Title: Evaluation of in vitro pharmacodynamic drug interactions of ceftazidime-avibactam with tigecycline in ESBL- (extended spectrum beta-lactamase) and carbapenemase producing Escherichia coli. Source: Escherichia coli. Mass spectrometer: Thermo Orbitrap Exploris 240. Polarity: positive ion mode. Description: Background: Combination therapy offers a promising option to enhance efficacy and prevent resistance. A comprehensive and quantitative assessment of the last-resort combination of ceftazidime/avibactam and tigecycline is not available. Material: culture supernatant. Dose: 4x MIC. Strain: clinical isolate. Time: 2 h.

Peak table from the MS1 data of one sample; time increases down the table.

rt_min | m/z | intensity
5.38 | 132.0986 | 2.7e6
5.38 | 601.3914 | 1.3e6
5.38 | 610.3076 | 1.2e6
5.38 | 132.0820 | 9.8e5
5.38 | 228.1627 | 9.5e5
5.40 | 618.3239 | 8.0e5
5.40 | 225.1233 | 7.3e5
5.40 | 199.1077 | 6.6e5
5.41 | 229.1677 | 1.5e6
5.41 | 132.1094 | 6.6e5
5.43 | 211.1441 | 5.8e6
5.43 | 300.1917 | 1.5e6
5.43 | 257.1607 | 1.2e6
5.43 | 188.1111 | 1.0e6
5.43 | 84.0806 | 7.1e5
5.43 | 559.3810 | 6.1e5
5.45 | 479.2974 | 7.8e6
5.45 | 92.1101 | 4.3e6
5.45 | 546.3494 | 3.7e6
5.45 | 673.3527 | 3.7e6
5.45 | 178.0862 | 3.5e6
5.45 | 182.0923 | 2.0e6
5.45 | 691.4228 | 1.3e6
5.45 | 421.1606 | 1.2e6
5.45 | 319.1993 | 1.2e6
5.45 | 603.3705 | 9.0e5
5.45 | 642.4176 | 6.4e5
5.46 | 657.3788 | 5.6e6
5.46 | 209.1033 | 3.3e6
5.46 | 173.1284 | 3.1e6
5.46 | 629.3863 | 2.7e6
5.46 | 577.3375 | 1.4e6
5.46 | 539.3550 | 7.9e5
5.46 | 689.3512 | 6.3e5
5.46 | 695.3965 | 6.1e5
5.48 | 164.0706 | 7.3e6
5.48 | 69.0698 | 6.7e6
5.48 | 116.0818 | 3.0e6
5.48 | 453.2108 | 2.6e6
5.48 | 384.1587 | 2.0e6
5.48 | 297.1557 | 1.0e6
5.48 | 350.1476 | 9.1e5
5.48 | 457.2640 | 8.1e5
5.48 | 537.3394 | 7.3e5
5.48 | 587.3760 | 7.1e5
5.48 | 433.2766 | 6.9e5
5.48 | 138.1155 | 6.6e5
5.48 | 529.3337 | 6.2e5
5.49 | 132.1051 | 3.7e6
5.49 | 429.2706 | 3.6e6
5.49 | 566.3213 | 2.4e6
5.49 | 677.4074 | 1.5e6
5.49 | 612.3594 | 1.4e6
5.49 | 667.3686 | 1.4e6
5.49 | 437.2370 | 1.4e6
5.49 | 596.3764 | 7.5e5
5.52 | 233.1608 | 4.4e6
5.52 | 634.3440 | 1.4e6
5.52 | 221.0920 | 1.3e6
5.52 | 74.0599 | 1.0e6
5.52 | 226.1466 | 9.1e5
5.54 | 69.0698 | 4.5e6
5.54 | 640.4021 | 9.7e5
5.54 | 226.1492 | 8.5e5
5.54 | 574.3443 | 7.0e5
5.57 | 394.1972 | 2.1e6
5.57 | 511.2509 | 1.4e6
5.57 | 588.3023 | 1.1e6
5.57 | 490.1851 | 9.9e5
5.57 | 585.3600 | 9.7e5
5.57 | 322.1761 | 8.6e5
5.57 | 330.2022 | 7.2e5
5.57 | 505.2768 | 6.0e5
5.58 | 209.1284 | 5.2e6
5.58 | 343.2339 | 1.7e6
5.58 | 227.1521 | 1.7e6
5.58 | 159.0764 | 1.0e6
5.60 | 212.1393 | 2.0e6
5.60 | 373.1605 | 1.7e6
5.60 | 669.3599 | 1.1e6
5.60 | 226.1612 | 8.7e5
5.62 | 444.2128 | 6.5e6
5.62 | 575.3218 | 1.7e6
5.62 | 156.0421 | 1.3e6
5.62 | 274.1875 | 7.0e5
5.62 | 296.1623 | 6.7e5
5.65 | 589.3225 | 1.1e6
5.65 | 182.0811 | 1.1e6
5.65 | 344.1928 | 9.6e5
5.65 | 408.2128 | 7.7e5
5.65 | 84.0807 | 6.7e5
5.66 | 87.0997 | 2.8e6
5.66 | 596.3397 | 2.2e6
5.66 | 644.3316 | 9.4e5
5.66 | 417.2132 | 6.0e5
5.68 | 118.0837 | 2.0e6
5.68 | 521.2602 | 8.4e5
5.71 | 70.0651 | 3.5e6
5.72 | 452.2502 | 3.7e6
5.72 | 488.3187 | 2.1e6
5.72 | 358.1608 | 1.3e6
5.72 | 454.2658 | 9.4e5
5.74 | 378.2022 | 3.4e6
5.74 | 255.1585 | 1.1e6
5.74 | 120.0904 | 9.9e5
5.75 | 133.1051 | 5.3e6
5.77 | 70.0649 | 5.8e6
5.77 | 227.1025 | 5.5e6
5.77 | 216.1359 | 3.3e6
5.77 | 377.1852 | 1.4e6
5.82 | 314.2185 | 5.6e6
5.82 | 172.1063 | 6.8e5
5.82 | 255.1700 | 6.2e5
5.83 | 150.0582 | 7.1e6
5.83 | 546.3494 | 4.5e6
5.83 | 120.0807 | 4.5e6
5.83 | 431.2975 | 3.4e6
5.83 | 329.1494 | 2.1e6
5.83 | 577.2975 | 1.6e6
5.83 | 228.4174 | 9.0e5
5.85 | 237.1234 | 5.4e6
5.85 | 70.0638 | 5.1e6
5.85 | 441.2342 | 2.6e6
5.85 | 169.1335 | 1.4e6
5.85 | 340.1841 | 9.2e5
5.85 | 320.1636 | 8.3e5
5.85 | 253.0947 | 8.0e5
5.85 | 543.2661 | 7.2e5
5.86 | 72.0807 | 2.6e6
5.86 | 429.2707 | 2.2e6
5.86 | 356.1581 | 2.1e6
5.86 | 329.1342 | 1.4e6
5.86 | 592.3332 | 1.0e6
5.88 | 374.2284 | 4.7e6
5.88 | 141.0658 | 2.9e6
5.88 | 588.3597 | 2.1e6
5.88 | 403.2549 | 7.6e5
5.88 | 390.2345 | 7.4e5
5.89 | 447.2237 | 1.1e6
5.91 | 500.2236 | 1.0e6
5.91 | 603.3707 | 9.7e5
5.92 | 500.3076 | 3.8e6
5.92 | 571.3445 | 1.7e6
5.92 | 288.1915 | 1.6e6
5.92 | 574.3442 | 1.6e6
5.92 | 502.3233 | 1.6e6
5.92 | 352.1867 | 1.4e6
5.92 | 611.3756 | 1.2e6
5.92 | 136.0755 | 1.1e6
5.92 | 617.3860 | 1.1e6
5.92 | 512.2710 | 1.0e6
5.92 | 273.1557 | 8.6e5
5.92 | 430.2741 | 7.2e5
5.92 | 352.1323 | 6.2e5
5.94 | 488.3077 | 3.9e6
5.94 | 495.2812 | 3.2e6
5.94 | 566.3177 | 2.1e6
5.94 | 302.1499 | 1.9e6
5.94 | 182.0811 | 1.7e6
5.94 | 559.3445 | 1.1e6
5.94 | 312.1319 | 6.3e5
5.95 | 274.1761 | 3.3e6
5.95 | 144.1018 | 9.9e5
5.95 | 554.3184 | 6.1e5
5.97 | 131.1178 | 6.2e6
5.97 | 76.0756 | 3.1e6
5.97 | 630.3162 | 1.3e6
5.97 | 497.2603 | 7.9e5
5.97 | 217.0971 | 7.8e5
5.97 | 370.1738 | 6.3e5
5.99 | 471.2811 | 5.5e6
5.99 | 357.2131 | 4.7e6
5.99 | 72.0807 | 2.9e6
5.99 | 397.2444 | 2.1e6
5.99 | 247.1042 | 1.7e6
5.99 | 247.1012 | 1.3e6
5.99 | 157.0971 | 1.1e6
5.99 | 344.1451 | 1.0e6
5.99 | 257.1859 | 7.2e5
5.99 | 623.3424 | 6.8e5
5.99 | 136.0756 | 6.7e5
5.99 | 461.2426 | 6.3e5
5.99 | 569.2927 | 6.3e5
6.00 | 643.3475 | 1.1e6
6.00 | 114.0913 | 1.1e6
6.00 | 681.3840 | 9.9e5
6.00 | 247.1243 | 8.3e5
6.02 | 578.3213 | 2.7e6
6.02 | 61.0105 | 1.9e6
6.02 | 355.1612 | 9.1e5
6.03 | 201.1233 | 6.3e6
6.03 | 156.0720 | 5.6e6
6.03 | 358.1608 | 1.9e6
6.03 | 248.1076 | 1.6e6
6.03 | 248.1106 | 1.4e6
6.03 | 543.3133 | 1.4e6
6.03 | 376.1538 | 1.1e6
6.03 | 603.3165 | 8.8e5
6.03 | 566.3000 | 7.5e5
6.03 | 61.7782 | 6.7e5
6.03 | 601.2646 | 6.1e5
6.05 | 699.3406 | 6.0e6
6.05 | 372.1562 | 5.0e6
6.05 | 173.1284 | 4.8e6
6.05 | 471.2924 | 2.1e6
6.05 | 472.2848 | 1.2e6
6.05 | 737.2964 | 1.1e6
6.05 | 644.3313 | 7.2e5
6.06 | 655.3147 | 3.9e6
6.06 | 511.2871 | 3.3e6
6.06 | 721.3228 | 2.2e6
6.06 | 150.0633 | 1.2e6
6.06 | 628.3004 | 9.3e5
6.08 | 102.0549 | 4.1e6
6.08 | 575.3216 | 2.4e6
6.08 | 150.0622 | 2.3e6
6.08 | 677.2965 | 1.8e6
6.08 | 611.2885 | 1.6e6
6.08 | 138.0548 | 1.5e6
6.08 | 150.0533 | 1.0e6
6.08 | 150.0826 | 8.4e5
6.08 | 134.0310 | 6.4e5
6.08 | 693.2702 | 6.1e5
6.09 | 520.2797 | 6.8e6
6.09 | 344.1040 | 5.0e6
6.09 | 378.2022 | 4.3e6
6.09 | 532.2797 | 2.6e6
6.09 | 328.1300 | 2.6e6
6.09 | 531.2956 | 1.9e6
6.09 | 286.1635 | 1.1e6
6.09 | 316.1977 | 9.5e5
6.09 | 633.2706 | 8.3e5
6.09 | 665.3532 | 7.4e5
6.09 | 673.2982 | 7.0e5
6.09 | 445.2654 | 6.8e5
6.09 | 226.0822 | 6.3e5
6.09 | 150.0646 | 6.1e5
6.11 | 591.3166 | 7.4e6
6.11 | 330.2023 | 4.4e6
6.11 | 265.1546 | 1.9e6
6.11 | 667.3773 | 1.4e6
6.11 | 657.3247 | 1.2e6
6.11 | 613.2982 | 9.5e5
6.11 | 508.2796 | 8.4e5
6.11 | 403.2550 | 7.0e5
6.12 | 151.0576 | 2.6e6
6.12 | 61.0106 | 2.4e6
6.12 | 251.1138 | 1.7e6
6.12 | 138.0485 | 1.6e6
6.12 | 151.0552 | 1.4e6
6.12 | 400.1866 | 1.3e6
6.12 | 519.2555 | 1.1e6
6.12 | 505.2767 | 1.1e6
6.12 | 663.3707 | 9.3e5
6.12 | 151.0646 | 6.4e5
6.12 | 378.1296 | 6.0e5
6.14 | 287.1734 | 2.6e6
6.14 | 211.1441 | 2.4e6
6.14 | 500.3078 | 2.1e6
6.14 | 183.1491 | 1.8e6
6.14 | 320.1967 | 1.2e6
6.14 | 87.0262 | 1.0e6
6.14 | 615.3706 | 9.4e5
6.14 | 109.0632 | 8.8e5
6.14 | 176.0739 | 7.7e5
6.14 | 728.4185 | 6.6e5
6.14 | 628.3657 | 6.5e5
6.14 | 609.3000 | 6.2e5
6.16 | 308.1579 | 5.0e6
6.16 | 470.2972 | 3.1e6
6.16 | 400.2190 | 3.1e6
6.16 | 491.2502 | 2.9e6
6.16 | 593.3262 | 2.5e6
6.16 | 150.0551 | 1.8e6
6.16 | 511.3236 | 1.8e6
6.16 | 245.1496 | 1.2e6
6.16 | 465.2316 | 1.0e6
6.16 | 481.2056 | 9.0e5
6.16 | 150.0338 | 7.6e5
6.16 | 511.2192 | 6.0e5
6.17 | 645.3810 | 1.8e6
6.17 | 527.2820 | 1.4e6
6.17 | 556.3335 | 1.2e6
6.17 | 302.2073 | 9.5e5
6.19 | 200.1029 | 2.2e6
6.19 | 352.1867 | 1.4e6
6.19 | 313.1215 | 1.1e6
6.19 | 185.1284 | 1.1e6
6.19 | 659.3970 | 6.0e5
6.20 | 443.2499 | 5.2e6
6.20 | 419.1448 | 2.5e6
6.20 | 457.2656 | 2.2e6
6.20 | 296.1796 | 2.2e6
6.22 | 369.2495 | 6.3e5
6.23 | 157.1334 | 2.5e6
6.23 | 203.1338 | 1.0e6
6.23 | 588.3595 | 1.0e6
6.23 | 733.4333 | 7.8e5
6.23 | 204.1363 | 7.8e5
6.23 | 203.1464 | 7.7e5
6.25 | 555.2445 | 1.3e6
6.25 | 599.3756 | 1.2e6
6.25 | 227.1521 | 7.9e5
6.25 | 412.1841 | 7.4e5
6.25 | 396.2105 | 6.4e5
6.26 | 508.2874 | 7.0e5
6.26 | 674.3863 | 7.0e5
6.28 | 209.1284 | 2.9e6
6.28 | 60.0555 | 2.8e6
6.28 | 473.2822 | 6.6e5
6.30 | 456.2086 | 1.1e6
6.31 | 414.2346 | 5.1e6
6.31 | 419.2610 | 1.5e6
6.31 | 683.3713 | 9.9e5
6.31 | 436.2165 | 6.9e5
6.31 | 452.1906 | 6.7e5
6.33 | 449.2392 | 6.8e6
6.33 | 585.3600 | 3.8e6
6.33 | 441.2342 | 3.1e6
6.33 | 359.1448 | 2.1e6
6.33 | 257.1496 | 1.5e6
6.33 | 429.2706 | 1.4e6
6.33 | 215.1457 | 1.3e6
6.33 | 431.2500 | 1.1e6
6.33 | 487.1950 | 9.4e5
6.33 | 217.1427 | 7.9e5
6.33 | 471.2210 | 7.8e5
6.33 | 399.2237 | 7.1e5
6.34 | 226.1298 | 5.3e6
6.34 | 145.1083 | 5.0e6
6.34 | 120.0807 | 4.5e6
6.34 | 582.3242 | 2.9e6
6.34 | 172.0968 | 2.6e6
6.34 | 216.1361 | 1.1e6
6.34 | 195.0875 | 1.0e6
6.34 | 233.1400 | 9.9e5
6.34 | 462.2344 | 9.7e5
6.36 | 320.1715 | 6.2e6
6.36 | 130.0498 | 2.8e6
6.36 | 215.1336 | 1.4e6
6.36 | 191.1178 | 1.1e6
6.36 | 215.1322 | 9.0e5
6.37 | 342.2022 | 7.9e6
6.37 | 398.1687 | 5.9e6
6.37 | 719.4177 | 4.8e6
6.37 | 491.2500 | 4.3e6
6.37 | 243.1338 | 3.3e6
6.37 | 741.3994 | 1.3e6
6.37 | 288.1916 | 1.1e6
6.37 | 157.0971 | 9.4e5
6.37 | 472.2762 | 9.0e5
6.37 | 84.0807 | 7.1e5
6.37 | 361.2099 | 6.7e5
6.37 | 86.0949 | 6.2e5
6.39 | 382.1947 | 5.4e6
6.39 | 574.3441 | 3.3e6
6.39 | 212.0375 | 1.4e6
6.39 | 592.3546 | 9.8e5
6.39 | 638.3387 | 9.1e5
6.39 | 225.1234 | 9.0e5
6.39 | 675.3912 | 7.4e5
6.39 | 415.2660 | 7.2e5
6.39 | 554.3178 | 6.1e5
6.40 | 90.0549 | 2.9e6
6.40 | 380.1927 | 2.8e6
6.40 | 233.1432 | 2.4e6
6.40 | 444.2450 | 1.1e6
6.40 | 238.1072 | 1.0e6
6.40 | 74.0586 | 9.0e5
6.40 | 233.1003 | 6.0e5
6.42 | 187.1440 | 5.6e6
6.42 | 281.1494 | 4.9e6
6.42 | 74.0599 | 2.3e6
6.42 | 234.1466 | 2.3e6
6.42 | 327.1185 | 7.3e5
6.44 | 255.1313 | 3.6e6
6.44 | 126.0773 | 1.7e6
6.44 | 366.2023 | 1.3e6
6.44 | 271.1054 | 1.2e6
6.45 | 397.2556 | 9.2e5
6.45 | 287.1599 | 6.0e5
6.47 | 392.1849 | 7.2e6
6.47 | 499.2761 | 1.5e6
6.47 | 233.1593 | 7.2e5
6.47 | 414.1667 | 6.4e5
6.48 | 97.0759 | 9.3e5
6.48 | 530.3180 | 7.5e5
6.50 | 195.0876 | 2.1e6
6.50 | 346.1971 | 1.6e6
6.50 | 556.3336 | 8.8e5
6.50 | 415.2551 | 7.4e5
6.51 | 456.2450 | 2.0e6
6.51 | 313.1215 | 1.1e6
6.51 | 387.2600 | 9.3e5
6.51 | 488.2533 | 8.8e5
6.51 | 419.2500 | 8.4e5
6.51 | 478.2059 | 6.0e5
6.53 | 521.2715 | 2.2e6
6.53 | 301.1757 | 7.0e5
6.54 | 376.1862 | 2.3e6
